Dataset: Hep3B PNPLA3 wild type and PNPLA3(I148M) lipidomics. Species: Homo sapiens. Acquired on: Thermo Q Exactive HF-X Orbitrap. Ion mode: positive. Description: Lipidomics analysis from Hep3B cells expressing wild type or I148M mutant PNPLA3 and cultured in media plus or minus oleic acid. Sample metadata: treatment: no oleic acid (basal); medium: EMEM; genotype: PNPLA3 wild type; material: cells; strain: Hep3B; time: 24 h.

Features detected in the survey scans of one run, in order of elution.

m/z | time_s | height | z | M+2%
636.4591 | 557 | 8.4e5 | - | -
877.5552 | 557 | 6.9e5 | - | -
840.5737 | 559 | 2.7e6 | 1 | -
683.6084 | 559 | 2.2e6 | - | -
788.5172 | 559 | 1.5e6 | 1 | -
842.5087 | 559 | 5.6e5 | - | -
826.5347 | 560 | 3.6e6 | 1 | -
634.4795 | 560 | 1.3e6 | - | -
659.5126 | 560 | 1.1e6 | - | -
1382.0214 | 560 | 6.8e5 | 1 | 34
823.5484 | 560 | 6.1e5 | - | -
682.5610 | 560 | 5.7e5 | - | -
704.4648 | 561 | 1.5e6 | 1 | -
1010.6623 | 561 | 8.6e5 | 1 | -
742.4776 | 562 | 2.8e6 | - | -
387.2889 | 562 | 1.1e6 | - | -
704.4284 | 562 | 9.0e5 | - | -
744.4804 | 562 | 6.0e5 | - | -
748.5539 | 562 | 2.0e6 | 1 | -
727.0066 | 562 | 6.3e5 | - | -
1409.0402 | 563 | 1.2e6 | 1 | -
794.4934 | 563 | 9.9e5 | - | -
704.6165 | 563 | 8.8e5 | 1 | -
705.5831 | 563 | 8.7e5 | - | -
743.4802 | 564 | 1.1e6 | - | -
862.4779 | 564 | 8.8e5 | 1 | -
621.4869 | 565 | 2.1e6 | 1 | -
905.5154 | 565 | 1.9e6 | 1 | -
710.0172 | 565 | 1.7e6 | - | -
699.0891 | 565 | 1.6e6 | - | -
773.5308 | 565 | 1.3e6 | - | -
717.5252 | 565 | 1.3e6 | - | -
700.0807 | 565 | 7.0e5 | - | -
711.0338 | 565 | 6.5e5 | - | -
1587.0474 | 565 | 6.3e5 | 1 | -
883.5326 | 566 | 5.9e6 | 1 | 18
790.5578 | 566 | 4.0e6 | - | -
784.4878 | 566 | 1.9e6 | 1 | -
1408.0362 | 566 | 1.4e6 | - | -
1466.0216 | 566 | 1.2e6 | 1 | 54
1645.0354 | 566 | 6.7e5 | 1 | -
337.2733 | 567 | 2.4e6 | 1 | -
704.5796 | 567 | 2.3e6 | - | -
724.4914 | 567 | 1.9e6 | 1 | -
874.5571 | 567 | 1.6e6 | 1 | -
812.5223 | 567 | 1.4e6 | 1 | -
214.3644 | 567 | 9.0e5 | - | -
720.5367 | 567 | 5.9e5 | - | -
880.5850 | 568 | 2.6e6 | 1 | 22
817.5772 | 568 | 6.3e5 | - | -
698.5560 | 569 | 9.3e5 | 1 | -
1458.0509 | 569 | 8.3e5 | 1 | -
796.5132 | 569 | 5.9e5 | - | -
926.5744 | 570 | 6.6e6 | 1 | 17
662.4752 | 570 | 6.0e6 | 1 | 12
814.5301 | 570 | 9.2e5 | 1 | -
792.4910 | 570 | 8.5e5 | - | -
795.5561 | 570 | 6.5e5 | - | -
649.5181 | 570 | 4.2e6 | 1 | 14
710.0239 | 570 | 1.0e6 | - | -
699.0838 | 570 | 8.9e5 | - | -
931.5291 | 570 | 7.2e5 | - | -
521.4565 | 570 | 6.5e5 | - | -
909.5470 | 571 | 1.6e6 | 1 | -
754.4733 | 571 | 5.9e5 | - | -
793.4955 | 572 | 5.9e5 | - | -
682.4803 | 573 | 1.3e6 | 1 | -
609.4669 | 573 | 9.4e5 | - | -
1434.0531 | 574 | 1.1e6 | 1 | 32
750.5065 | 575 | 7.5e6 | 1 | -
677.5589 | 575 | 4.0e6 | 1 | 15
700.5269 | 575 | 1.6e6 | - | -
740.0135 | 575 | 5.6e5 | - | -
549.4870 | 576 | 3.6e6 | 1 | 11
830.4981 | 576 | 2.1e6 | 1 | 23
1538.0402 | 577 | 7.5e5 | 1 | -
623.5025 | 578 | 3.4e6 | - | -
566.4181 | 578 | 2.8e6 | 1 | -
608.4643 | 578 | 2.4e6 | - | -
313.2735 | 578 | 1.4e6 | - | -
769.4970 | 578 | 1.3e6 | - | -
1484.0661 | 578 | 8.2e5 | 1 | -
734.4721 | 578 | 8.0e5 | - | -
752.5803 | 578 | 8.0e5 | - | -
246.1010 | 578 | 6.6e5 | - | -
791.5607 | 579 | 2.1e6 | - | -
571.4732 | 579 | 1.6e6 | 1 | -
818.5076 | 579 | 1.4e6 | - | -
833.5748 | 579 | 8.5e5 | - | -
801.5948 | 579 | 6.5e5 | 1 | -
852.5584 | 579 | 5.4e6 | 1 | -
820.5088 | 579 | 8.6e5 | - | -
710.4737 | 579 | 7.3e5 | - | -
795.5127 | 579 | 7.0e5 | - | -
774.5357 | 579 | 6.5e5 | - | -
575.5030 | 580 | 6.2e6 | - | -
577.5101 | 580 | 7.2e5 | - | -
1442.0192 | 580 | 5.8e5 | 1 | -
730.6571 | 580 | 5.8e5 | - | -
742.5376 | 581 | 3.2e6 | - | -
